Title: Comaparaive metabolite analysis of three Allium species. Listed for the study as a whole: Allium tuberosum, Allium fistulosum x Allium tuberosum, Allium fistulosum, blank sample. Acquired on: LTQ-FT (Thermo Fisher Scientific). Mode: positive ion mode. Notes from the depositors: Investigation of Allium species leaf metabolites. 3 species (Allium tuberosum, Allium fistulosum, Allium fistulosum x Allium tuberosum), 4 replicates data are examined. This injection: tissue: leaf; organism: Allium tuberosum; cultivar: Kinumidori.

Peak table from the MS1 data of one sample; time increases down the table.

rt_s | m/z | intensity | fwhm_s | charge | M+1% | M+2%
766 | 384.222 | 9.2e4 | 11 | - | - | -
766 | 390.212 | 7.0e4 | 8 | - | - | -
769 | 912.353 | 1.4e5 | 9 | 1 | 28 | -
769 | 910.338 | 8.1e4 | 9 | 1 | 28 | -
769 | 173.129 | 5.9e4 | 9 | - | - | -
769 | 132.102 | 4.7e4 | 9 | - | - | -
769 | 380.300 | 4.5e4 | 11 | - | - | -
769 | 778.296 | 3.2e4 | 11 | - | - | -
769 | 338.253 | 2.7e4 | 11 | - | - | -
771 | 426.233 | 3.9e4 | 10 | - | - | -
773 | 198.185 | 2.0e4 | 41 | - | - | -
779 | 253.128 | 1.1e5 | 6 | - | - | -
779 | 270.155 | 5.0e4 | 8 | - | - | -
779 | 353.053 | 2.1e4 | 12 | - | - | -
781 | 383.145 | 7.6e4 | 10 | - | - | -
781 | 300.090 | 4.9e4 | 8 | - | - | -
783 | 235.180 | 1.2e5 | 20 | - | - | -
783 | 796.271 | 6.9e4 | 28 | 1 | 42 | -
783 | 224.012 | 4.9e4 | 28 | - | - | -
783 | 249.206 | 4.7e4 | 36 | - | - | -
783 | 810.432 | 2.6e4 | 176 | - | - | -
783 | 389.112 | 1.8e4 | 44 | - | - | -
785 | 779.245 | 9.1e4 | 20 | 1 | 26 | -
785 | 371.145 | 7.3e4 | 14 | - | - | -
785 | 274.006 | 3.8e4 | 30 | - | - | -
785 | 761.234 | 2.3e4 | 28 | - | - | -
787 | 798.288 | 1.3e5 | 8 | 1 | 32 | -
787 | 418.094 | 5.4e4 | 8 | - | - | -
787 | 294.264 | 3.2e4 | 146 | - | - | -
787 | 629.192 | 2.6e4 | 10 | - | - | -
789 | 810.399 | 3.8e4 | 16 | - | - | -
789 | 266.232 | 3.1e4 | 46 | - | - | -
797 | 295.139 | 3.8e4 | 8 | - | - | -
799 | 312.165 | 3.9e4 | 8 | - | - | -
801 | 282.155 | 1.1e5 | 10 | - | - | -
803 | 249.206 | 3.7e4 | 6 | - | - | -
807 | 224.012 | 4.0e4 | 12 | - | - | -
807 | 300.090 | 3.6e4 | 8 | - | - | -
807 | 364.160 | 2.3e4 | 8 | - | - | -
807 | 142.097 | 1.8e4 | 32 | - | - | -
809 | 310.186 | 5.0e4 | 16 | - | - | -
809 | 529.249 | 4.8e4 | 10 | - | - | -
811 | 235.180 | 1.3e5 | 30 | - | - | -
811 | 265.129 | 9.2e4 | 8 | - | - | -
817 | 469.353 | 4.3e4 | 155 | - | - | -
817 | 300.108 | 3.2e4 | 12 | - | - | -
817 | 377.041 | 2.9e4 | 53 | 1 | 31 | -
819 | 274.006 | 3.5e4 | 77 | - | - | -
821 | 284.170 | 6.1e4 | 13 | - | - | -
821 | 268.147 | 2.5e4 | 12 | - | - | -
821 | 1146.753 | 2.2e4 | 30 | 1 | 77 | -
823 | 235.180 | 1.3e5 | 8 | - | - | -
823 | 531.265 | 1.3e5 | 11 | 1 | 16 | -
823 | 310.186 | 9.2e4 | 10 | - | - | -
823 | 546.275 | 5.9e4 | 8 | - | - | -
823 | 365.053 | 4.7e4 | 10 | - | - | -
823 | 303.084 | 3.6e4 | 12 | - | - | -
823 | 201.054 | 3.4e4 | 10 | - | - | -
823 | 359.066 | 2.6e4 | 10 | - | - | -
823 | 391.284 | 2.6e4 | 80 | - | - | -
823 | 221.567 | 2.3e4 | 12 | - | - | -
823 | 873.401 | 2.1e4 | 14 | - | - | -
824 | 300.165 | 3.8e4 | 8 | - | - | -
824 | 328.196 | 3.7e4 | 8 | - | - | -
824 | 364.045 | 2.6e4 | 8 | - | - | -
824 | 142.097 | 2.0e4 | 44 | - | - | -
828 | 432.223 | 3.8e4 | 7 | - | - | -
830 | 284.170 | 1.4e5 | 7 | 1 | 15 | -
830 | 367.068 | 5.6e4 | 7 | - | - | -
830 | 267.141 | 2.3e4 | 7 | - | - | -
832 | 298.186 | 2.6e4 | 9 | - | - | -
834 | 253.128 | 8.1e4 | 18 | - | - | -
836 | 270.155 | 8.5e4 | 13 | - | - | -
837 | 284.062 | 3.6e4 | 30 | - | - | -
839 | 386.144 | 3.7e4 | 7 | - | - | -
844 | 353.053 | 2.0e4 | 7 | - | - | -
846 | 235.181 | 1.1e5 | 8 | - | - | -
846 | 253.128 | 6.9e4 | 8 | - | - | -
846 | 195.088 | 2.8e4 | 60 | - | - | -
848 | 249.206 | 5.0e4 | 69 | 1 | 21 | -
851 | 190.071 | 2.2e4 | 20 | - | - | -
853 | 395.131 | 3.2e4 | 13 | - | - | -
854 | 361.139 | 1.8e4 | 5 | - | - | -
856 | 306.999 | 3.8e4 | 53 | - | - | -
856 | 241.074 | 2.5e4 | 33 | - | - | -
856 | 236.184 | 2.5e4 | 63 | - | - | -
856 | 540.612 | 2.5e4 | 52 | 3 | 94 | -
857 | 810.934 | 2.9e4 | 190 | - | - | -
857 | 236.184 | 2.0e4 | 15 | - | - | -
859 | 623.099 | 2.5e4 | 7 | - | - | -
861 | 346.079 | 3.0e4 | 20 | - | - | -
861 | 747.117 | 1.9e4 | 7 | - | - | -
861 | 142.097 | 1.9e4 | 7 | - | - | -
863 | 235.181 | 1.3e5 | 7 | - | - | -
864 | 224.012 | 5.0e4 | 64 | - | - | -
866 | 810.433 | 2.6e4 | 10 | - | - | -
868 | 315.093 | 2.1e4 | 16 | - | - | -
869 | 198.112 | 4.0e4 | 7 | - | - | -
869 | 266.232 | 3.2e4 | 73 | - | - | -
871 | 195.088 | 2.7e4 | 42 | - | - | -
875 | 224.012 | 6.0e4 | 11 | - | - | -
875 | 417.126 | 4.3e4 | 9 | - | - | -
875 | 382.171 | 2.2e4 | 13 | - | - | -
876 | 274.006 | 2.4e4 | 7 | - | - | -
878 | 609.289 | 5.3e4 | 57 | 1 | 33 | -
878 | 1118.720 | 3.1e4 | 38 | - | - | -
878 | 142.097 | 2.3e4 | 16 | - | - | -
878 | 330.082 | 1.9e4 | 36 | - | - | -
880 | 207.113 | 7.7e4 | 7 | - | - | -
880 | 1146.752 | 1.9e4 | 11 | - | - | -
884 | 166.086 | 9.9e4 | 7 | - | - | -
884 | 274.006 | 2.2e4 | 40 | - | - | -
887 | 267.144 | 6.2e4 | 11 | - | - | -
889 | 235.180 | 1.4e5 | 12 | - | - | -
889 | 432.222 | 5.1e4 | 10 | - | - | -
891 | 462.232 | 2.8e4 | 10 | - | - | -
892 | 207.114 | 1.1e5 | 10 | - | - | -
892 | 166.087 | 6.3e4 | 8 | - | - | -
892 | 414.284 | 5.4e4 | 10 | - | - | -
892 | 166.085 | 4.1e4 | 10 | - | - | -
892 | 609.259 | 3.4e4 | 59 | - | - | -
894 | 166.084 | 3.7e4 | 10 | - | - | -
899 | 810.374 | 3.3e4 | 200 | - | - | -
899 | 142.097 | 2.0e4 | 7 | - | - | -
902 | 306.999 | 3.2e4 | 12 | - | - | -
906 | 818.412 | 1.9e4 | 92 | - | - | -
910 | 306.999 | 3.8e4 | 20 | - | - | -
911 | 220.118 | 1.1e5 | 7 | - | - | -
911 | 729.208 | 4.2e4 | 13 | - | - | -
911 | 746.235 | 2.8e4 | 11 | - | - | -
913 | 711.198 | 3.2e4 | 11 | - | - | -
913 | 195.088 | 2.5e4 | 14 | - | - | -
913 | 463.130 | 2.3e4 | 94 | - | - | -
913 | 208.082 | 1.8e4 | 12 | - | - | -
914 | 281.159 | 7.4e4 | 11 | - | - | -
914 | 634.231 | 5.0e4 | 6 | - | - | -
914 | 810.399 | 3.8e4 | 12 | - | - | -
914 | 1082.280 | 3.2e4 | 7 | - | - | -
914 | 355.077 | 2.8e4 | 14 | - | - | -
914 | 324.202 | 2.6e4 | 11 | - | - | -
914 | 376.042 | 2.5e4 | 59 | - | - | -
914 | 936.270 | 2.1e4 | 12 | - | - | -
916 | 573.189 | 1.4e5 | 7 | - | - | -
916 | 296.170 | 9.4e4 | 11 | - | - | -
916 | 250.128 | 2.1e4 | 6 | - | - | -
919 | 935.266 | 5.6e4 | 14 | - | - | -
919 | 142.097 | 2.8e4 | 24 | - | - | -
922 | 267.144 | 4.0e4 | 6 | - | - | -
923 | 654.199 | 1.1e5 | 8 | 1 | 26 | -
923 | 620.215 | 3.0e4 | 11 | - | - | -
923 | 811.435 | 1.9e4 | 82 | - | - | -
925 | 152.020 | 8.0e4 | 6 | - | - | -
925 | 707.150 | 7.2e4 | 6 | - | - | -
925 | 367.196 | 2.3e4 | 16 | - | - | -
926 | 720.267 | 4.7e4 | 14 | - | - | -
928 | 152.020 | 1.3e5 | 12 | - | - | -
930 | 609.260 | 3.5e4 | 22 | - | - | -
930 | 375.958 | 2.7e4 | 10 | - | - | -
930 | 152.020 | 2.2e4 | 9 | - | - | -
931 | 376.042 | 2.5e4 | 23 | - | - | -
933 | 224.012 | 5.7e4 | 68 | - | - | -
935 | 444.092 | 9.7e4 | 18 | 1 | 17 | -
935 | 463.093 | 2.7e4 | 13 | - | - | -
937 | 540.612 | 3.5e4 | 32 | - | - | -
937 | 142.097 | 2.7e4 | 26 | - | - | -
941 | 442.077 | 3.9e4 | 17 | - | - | -
943 | 554.111 | 8.2e4 | 18 | 1 | 33 | -
945 | 296.170 | 2.8e4 | 16 | - | - | -
949 | 810.399 | 5.1e4 | 28 | - | - | -
949 | 297.057 | 2.9e4 | 12 | - | - | -
951 | 919.272 | 1.1e5 | 12 | 1 | 46 | -
951 | 279.144 | 2.6e4 | 14 | - | - | -
953 | 281.159 | 7.6e4 | 10 | - | - | -
953 | 198.185 | 1.9e4 | 14 | - | - | -
955 | 391.284 | 2.6e4 | 166 | - | - | -
959 | 323.170 | 4.6e4 | 12 | - | - | -
959 | 610.294 | 2.1e4 | 62 | - | - | -
963 | 434.583 | 4.3e4 | 8 | 2 | 46 | -
963 | 427.217 | 3.8e4 | 10 | - | - | -
963 | 142.097 | 3.0e4 | 12 | - | - | -
963 | 376.042 | 2.9e4 | 21 | - | - | -
965 | 800.174 | 1.1e5 | 11 | 2 | 67 | -
965 | 826.125 | 3.5e4 | 13 | - | - | -
965 | 266.232 | 3.2e4 | 112 | - | - | -
965 | 992.175 | 1.9e4 | 13 | - | - | -
967 | 455.097 | 8.0e4 | 15 | 2 | 36 | -
967 | 224.012 | 5.0e4 | 43 | - | - | -
967 | 827.133 | 3.6e4 | 15 | - | - | -
967 | 873.139 | 3.4e4 | 19 | - | - | -
967 | 773.262 | 2.2e4 | 11 | - | - | -
967 | 449.108 | 2.0e4 | 11 | - | - | -
970 | 195.088 | 2.3e4 | 23 | - | - | -
972 | 581.244 | 1.9e4 | 10 | - | - | -
972 | 198.185 | 1.9e4 | 26 | - | - | -
978 | 195.088 | 2.3e4 | 26 | - | - | -
980 | 281.159 | 5.5e4 | 11 | - | - | -
980 | 715.705 | 3.9e4 | 7 | - | - | -
982 | 194.030 | 1.2e5 | 9 | - | - | -
982 | 235.057 | 5.7e4 | 9 | - | - | -
982 | 518.172 | 4.7e4 | 5 | - | - | -
982 | 803.224 | 3.4e4 | 11 | - | - | -
982 | 715.505 | 3.1e4 | 9 | - | - | -
982 | 715.905 | 2.2e4 | 11 | - | - | -
983 | 554.111 | 9.5e4 | 17 | 1 | 28 | -
985 | 544.109 | 2.5e4 | 13 | - | - | -
985 | 972.485 | 2.1e4 | 9 | 2 | 64 | -
987 | 325.149 | 5.6e4 | 15 | - | - | -
987 | 342.176 | 5.0e4 | 13 | - | - | -
987 | 298.097 | 4.4e4 | 7 | - | - | -
987 | 703.210 | 3.9e4 | 9 | - | - | -
987 | 425.074 | 3.3e4 | 13 | - | - | -
987 | 420.095 | 3.3e4 | 11 | - | - | -
987 | 231.064 | 2.7e4 | 13 | - | - | -
987 | 610.294 | 2.2e4 | 44 | - | - | -
987 | 666.318 | 2.2e4 | 9 | - | - | -
987 | 973.489 | 1.8e4 | 9 | - | - | -
991 | 503.187 | 1.9e4 | 17 | - | - | -
994 | 415.117 | 9.1e4 | 9 | - | - | -
996 | 281.159 | 7.7e4 | 9 | - | - | -
996 | 224.012 | 5.2e4 | 9 | - | - | -
996 | 386.015 | 3.5e4 | 49 | - | - | -
998 | 366.212 | 1.9e4 | 15 | - | - | -
1000 | 427.041 | 2.7e4 | 13 | - | - | -
1002 | 312.108 | 1.1e5 | 11 | 1 | 20 | -
1002 | 329.134 | 5.5e4 | 11 | - | - | -
1002 | 236.184 | 3.0e4 | 72 | - | - | -
1002 | 198.185 | 2.1e4 | 38 | - | - | -
1004 | 1118.722 | 3.6e4 | 113 | - | - | -
1004 | 810.884 | 2.0e4 | 34 | - | - | -
1008 | 239.567 | 2.8e4 | 6 | - | - | -
1008 | 913.133 | 2.5e4 | 8 | - | - | -
1008 | 859.197 | 2.4e4 | 10 | - | - | -
1010 | 249.206 | 4.3e4 | 57 | - | - | -
1010 | 195.088 | 2.5e4 | 25 | - | - | -
1010 | 224.186 | 1.9e4 | 84 | - | - | -
1011 | 603.480 | 9.0e4 | 22 | - | - | -
1011 | 603.647 | 7.1e4 | 18 | - | - | -
1011 | 724.174 | 4.3e4 | 23 | - | - | -
1011 | 540.947 | 2.8e4 | 69 | - | - | -
1011 | 428.116 | 2.3e4 | 15 | - | - | -
1013 | 723.974 | 5.1e4 | 22 | - | - | -
1013 | 909.402 | 2.6e4 | 13 | - | - | -
1013 | 260.080 | 2.4e4 | 9 | - | - | -
1015 | 307.169 | 5.7e4 | 15 | - | - | -
1015 | 318.155 | 4.1e4 | 13 | - | - | -
1015 | 239.567 | 3.7e4 | 7 | - | - | -
1015 | 301.128 | 3.1e4 | 9 | - | - | -
1015 | 401.053 | 2.7e4 | 13 | - | - | -
1017 | 603.313 | 8.3e4 | 22 | 2 | 57 | -
1017 | 651.621 | 6.5e4 | 7 | 3 | 91 | -
1017 | 782.145 | 4.9e4 | 9 | - | - | -
1017 | 651.454 | 3.9e4 | 5 | 3 | 161 | -
1017 | 266.233 | 3.6e4 | 69 | - | - | -
1017 | 142.097 | 3.4e4 | 42 | - | - | -
1019 | 444.093 | 5.7e4 | 15 | - | - | -
1019 | 781.944 | 5.5e4 | 9 | - | - | -
1019 | 781.744 | 4.3e4 | 7 | - | - | -
1019 | 723.574 | 2.6e4 | 16 | 1 | 63 | -
1019 | 724.375 | 2.5e4 | 24 | - | - | -
1019 | 603.639 | 2.0e4 | 12 | - | - | -
1020 | 603.146 | 5.3e4 | 23 | - | - | -
1020 | 723.774 | 4.5e4 | 18 | - | - | -
1020 | 480.132 | 2.4e4 | 7 | - | - | -
1022 | 224.012 | 5.7e4 | 24 | - | - | -
1022 | 373.077 | 2.0e4 | 22 | - | - | -
1024 | 386.202 | 3.4e4 | 9 | - | - | -
1024 | 369.175 | 3.3e4 | 7 | - | - | -
1026 | 381.036 | 2.5e4 | 147 | - | - | -
1027 | 205.097 | 7.8e4 | 5 | - | - | -
1027 | 302.123 | 4.8e4 | 12 | - | - | -
1031 | 811.918 | 5.7e4 | 236 | - | - | -
1031 | 872.290 | 2.3e4 | 24 | - | - | -
1032 | 246.123 | 8.3e4 | 6 | - | - | -
1032 | 224.012 | 6.3e4 | 12 | - | - | -
1032 | 671.293 | 6.1e4 | 6 | 1 | 32 | -
1032 | 445.206 | 2.5e4 | 11 | - | - | -
1034 | 206.100 | 6.0e4 | 6 | - | - | -
1035 | 142.097 | 3.0e4 | 14 | - | - | -
1035 | 497.249 | 2.8e4 | 8 | - | - | -
1035 | 810.374 | 2.8e4 | 21 | - | - | -
1035 | 577.166 | 2.1e4 | 8 | - | - | -
1036 | 387.104 | 4.4e4 | 8 | - | - | -
1036 | 591.182 | 4.2e4 | 8 | - | - | -
1036 | 539.260 | 3.6e4 | 8 | - | - | -
1036 | 607.264 | 1.9e4 | 11 | - | - | -
1038 | 205.099 | 1.4e5 | 6 | - | - | -
1038 | 515.115 | 4.9e4 | 9 | - | - | -
1038 | 246.125 | 2.2e4 | 8 | - | - | -
1040 | 772.035 | 9.3e4 | 6 | 2 | 84 | -
1040 | 573.265 | 7.7e4 | 8 | - | - | -
1040 | 771.784 | 6.9e4 | 6 | 2 | 125 | -
1040 | 533.213 | 2.4e4 | 6 | - | - | -
1041 | 611.287 | 3.6e4 | 237 | - | - | -
1043 | 379.038 | 4.9e4 | 138 | 1 | 24 | -
1043 | 540.612 | 3.0e4 | 32 | - | - | -
1043 | 610.294 | 2.1e4 | 22 | - | - | -
1045 | 658.626 | 5.2e4 | 8 | - | - | -
1045 | 249.206 | 3.9e4 | 16 | - | - | -
1045 | 658.793 | 3.1e4 | 6 | - | - | -
1045 | 369.176 | 2.0e4 | 8 | - | - | -
1046 | 386.202 | 4.3e4 | 11 | - | - | -
1046 | 142.098 | 3.2e4 | 21 | - | - | -
1046 | 658.960 | 2.2e4 | 6 | - | - | -
1046 | 469.100 | 2.1e4 | 10 | - | - | -
1046 | 198.185 | 2.0e4 | 29 | - | - | -
1048 | 195.088 | 2.7e4 | 19 | - | - | -
1048 | 456.093 | 2.3e4 | 15 | - | - | -
1048 | 207.570 | 2.3e4 | 11 | - | - | -
1048 | 1146.754 | 1.8e4 | 10 | - | - | -
1049 | 1135.321 | 4.1e4 | 10 | - | - | -
1049 | 387.092 | 2.8e4 | 11 | - | - | -
1049 | 1117.311 | 2.1e4 | 6 | - | - | -
1051 | 241.074 | 2.6e4 | 48 | - | - | -
1051 | 595.123 | 2.2e4 | 6 | - | - | -
1053 | 603.480 | 2.2e4 | 11 | - | - | -
1054 | 348.165 | 3.6e4 | 11 | - | - | -
1057 | 642.222 | 3.2e4 | 8 | - | - | -
1057 | 194.030 | 2.1e4 | 8 | - | - | -
1059 | 307.139 | 3.0e4 | 8 | - | - | -
1059 | 378.176 | 2.6e4 | 10 | - | - | -
1059 | 324.165 | 2.4e4 | 8 | - | - | -
1059 | 872.292 | 2.1e4 | 19 | - | - | -
1061 | 778.947 | 1.4e5 | 10 | - | - | -
1061 | 779.146 | 9.6e4 | 7 | - | - | -
1061 | 778.346 | 8.1e4 | 9 | 1 | 74 | -
1061 | 648.789 | 7.1e4 | 7 | - | - | -
1061 | 649.457 | 7.1e4 | 7 | - | - | -
1061 | 366.212 | 3.8e4 | 10 | - | - | -
1061 | 810.883 | 2.3e4 | 34 | - | - | -
1063 | 379.038 | 4.9e4 | 40 | - | - | -
1063 | 391.284 | 2.8e4 | 114 | - | - | -
1063 | 483.197 | 2.7e4 | 15 | - | - | -
1063 | 537.150 | 2.4e4 | 91 | - | - | -
1063 | 208.082 | 2.2e4 | 22 | - | - | -
1064 | 1145.449 | 2.8e4 | 9 | - | - | -
1064 | 384.187 | 2.2e4 | 12 | - | - | -
1066 | 367.160 | 1.3e5 | 12 | 1 | 13 | -
1066 | 224.012 | 6.3e4 | 33 | - | - | -
1066 | 386.015 | 4.9e4 | 73 | - | - | -
1066 | 357.062 | 4.6e4 | 41 | - | - | -
1066 | 644.237 | 3.7e4 | 7 | - | - | -
1066 | 421.079 | 2.8e4 | 7 | - | - | -
1069 | 764.732 | 1.2e5 | 9 | - | - | -
1069 | 764.932 | 8.3e4 | 9 | - | - | -
1069 | 764.131 | 8.2e4 | 7 | 1 | 71 | -
1069 | 198.185 | 1.8e4 | 28 | - | - | -
1071 | 440.149 | 4.3e4 | 13 | - | - | -
1071 | 241.074 | 3.0e4 | 28 | - | - | -
1071 | 294.264 | 2.5e4 | 53 | - | - | -
1073 | 365.138 | 7.9e4 | 11 | - | - | -
1073 | 586.083 | 3.9e4 | 16 | - | - | -
1073 | 610.271 | 3.5e4 | 30 | - | - | -
1073 | 549.240 | 3.3e4 | 8 | - | - | -
1073 | 703.281 | 2.1e4 | 9 | - | - | -
1075 | 451.178 | 1.2e5 | 8 | - | - | -
1075 | 260.086 | 1.2e5 | 8 | - | - | -
1075 | 765.376 | 1.2e5 | 8 | - | - | -
1075 | 483.116 | 6.5e4 | 9 | - | - | -
1075 | 720.308 | 4.8e4 | 9 | 1 | 44 | -
1075 | 249.206 | 4.8e4 | 30 | - | - | -
1075 | 648.157 | 4.1e4 | 8 | - | - | -
1075 | 1001.509 | 3.4e4 | 9 | 2 | 129 | -
1075 | 400.218 | 3.1e4 | 8 | - | - | -
1075 | 1146.756 | 2.0e4 | 20 | - | - | -
1077 | 1118.724 | 4.1e4 | 85 | 1 | 70 | -
1077 | 142.098 | 4.0e4 | 46 | - | - | -
1077 | 810.342 | 1.9e4 | 22 | - | - | -
1079 | 469.354 | 4.1e4 | 53 | - | - | -
1079 | 378.039 | 2.6e4 | 32 | - | - | -
1081 | 224.012 | 6.3e4 | 13 | - | - | -
1081 | 644.237 | 5.0e4 | 13 | - | - | -
1081 | 376.032 | 1.9e4 | 62 | - | - | -
1081 | 1103.703 | 1.9e4 | 47 | - | - | -
1081 | 872.492 | 1.9e4 | 26 | - | - | -
1082 | 609.291 | 8.1e4 | 91 | 1 | 29 | -
1084 | 811.920 | 5.0e4 | 55 | - | - | -
1084 | 810.433 | 3.7e4 | 225 | - | - | -
1084 | 540.613 | 3.3e4 | 65 | - | - | -
1084 | 810.379 | 2.7e4 | 51 | 2 | 74 | -
1084 | 539.618 | 1.8e4 | 17 | - | - | -
1086 | 456.093 | 1.9e4 | 7 | - | - | -
1088 | 224.012 | 6.1e4 | 15 | - | - | -
1088 | 304.139 | 5.7e4 | 10 | - | - | -
1089 | 596.255 | 2.2e4 | 7 | - | - | -
1091 | 389.144 | 2.8e4 | 12 | - | - | -
1091 | 579.228 | 2.4e4 | 7 | - | - | -
1093 | 195.088 | 2.8e4 | 45 | - | - | -
1094 | 741.310 | 1.1e5 | 7 | - | - | -
1094 | 741.510 | 7.6e4 | 9 | - | - | -
1094 | 741.710 | 7.5e4 | 7 | - | - | -
1094 | 741.910 | 6.5e4 | 5 | - | - | -
1094 | 741.110 | 3.2e4 | 7 | - | - | -
1098 | 810.399 | 5.9e4 | 151 | - | - | -
1098 | 427.042 | 2.5e4 | 49 | - | - | -
1098 | 810.380 | 2.4e4 | 28 | 2 | 102 | -
1102 | 504.219 | 9.1e4 | 9 | - | - | -
1102 | 483.197 | 2.3e4 | 7 | - | - | -
1103 | 367.160 | 3.6e4 | 19 | - | - | -
1103 | 195.088 | 2.8e4 | 16 | - | - | -
1105 | 386.051 | 4.4e4 | 7 | - | - | -
